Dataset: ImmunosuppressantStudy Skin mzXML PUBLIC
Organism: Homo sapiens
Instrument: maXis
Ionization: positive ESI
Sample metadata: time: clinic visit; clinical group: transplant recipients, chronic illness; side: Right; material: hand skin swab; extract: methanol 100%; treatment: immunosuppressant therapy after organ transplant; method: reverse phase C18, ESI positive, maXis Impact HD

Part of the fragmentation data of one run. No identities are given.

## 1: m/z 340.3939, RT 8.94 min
299.7682 2
340.3940 100

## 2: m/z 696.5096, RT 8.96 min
115.1117 20
117.0941 24
173.1540 100
231.1928 33
233.1739 36
249.1885 22
309.2765 35
311.2958 27
313.1958 21
371.2402 30

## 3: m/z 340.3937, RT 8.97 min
183.0992 3
338.3456 3
340.3932 100

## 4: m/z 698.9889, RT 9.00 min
117.0930 7
165.0912 6
173.1538 11
311.3017 6
317.1777 8
361.2409 8
369.2554 7
417.2253 8
445.3142 7
698.9886 100

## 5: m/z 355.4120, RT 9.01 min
123.0807 11
184.8851 11
330.9139 11
355.4136 100

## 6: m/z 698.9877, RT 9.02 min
151.1151 14
359.2279 14
389.2262 16
389.2537 19
415.2177 11
417.2265 16
418.2262 15
445.3059 11
486.3460 14
698.9858 100

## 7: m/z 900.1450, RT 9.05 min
115.0766 18
117.0912 19
175.1329 29
233.1744 35
291.2130 16
368.4245 100
369.4261 40
447.2934 17
563.3745 21
621.4207 19

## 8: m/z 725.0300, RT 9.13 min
90.9792 33
115.1133 66
117.0911 41
173.1552 100
175.1357 30
231.1973 54
233.1739 31
255.1621 27
368.4279 31
369.2563 27

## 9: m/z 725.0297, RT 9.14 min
115.1137 32
117.0923 51
125.0960 23
173.1541 100
185.1339 26
233.1754 28
368.4249 25
369.2604 32
429.2801 27
469.2963 23

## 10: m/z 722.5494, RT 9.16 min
115.1140 24
117.0934 29
173.1555 100
175.1334 22
231.1973 16
267.1198 15
283.2652 40
411.3622 17
719.5129 18
720.5137 16

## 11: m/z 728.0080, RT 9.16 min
117.0918 7
173.1551 21
231.1941 7
368.4274 8
371.2338 8
417.2278 6
447.2673 6
724.8293 6
725.6078 10
728.0060 100

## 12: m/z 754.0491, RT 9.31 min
115.1135 46
173.1541 100
174.1596 33
214.1557 26
227.1287 31
231.1950 58
233.1756 44
289.2387 37
427.3139 31
487.3467 27

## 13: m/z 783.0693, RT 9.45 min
115.1124 44
125.0981 32
152.1196 40
173.1552 100
175.1335 46
207.1413 43
231.1988 31
255.1623 28
255.2352 33
501.2824 43

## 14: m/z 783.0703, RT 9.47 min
111.0813 39
115.1127 41
173.1555 100
175.1337 54
185.1373 37
231.1988 77
232.1996 37
233.1733 44
405.3241 44
781.5449 39

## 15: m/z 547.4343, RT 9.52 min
263.1625 100
264.1663 13
265.1683 3
547.4310 17

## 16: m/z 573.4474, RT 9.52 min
95.0868 9
109.1038 9
227.2038 13
233.1161 100
234.1197 19
261.1432 17
263.1624 53
264.1665 22
291.1934 36
573.4498 46

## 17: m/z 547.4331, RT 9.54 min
217.1198 3
263.1623 100
264.1655 17
547.4325 12

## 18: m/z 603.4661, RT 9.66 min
181.0810 13
221.1508 9
261.1065 7
261.1461 100
262.1474 21
263.1625 49
264.1665 7
345.2003 7
347.2181 12
601.4758 29

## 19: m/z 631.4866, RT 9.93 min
209.0773 7
210.0806 7
283.2633 9
345.2054 10
347.2183 100
348.2247 15
349.2264 7
629.3463 7
629.4622 7
631.4880 12

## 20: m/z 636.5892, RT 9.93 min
239.1489 8
255.2278 13
281.2469 22
283.2640 100
284.2694 12
295.1475 13
309.2764 71
310.2800 17
311.2964 43
636.5908 13
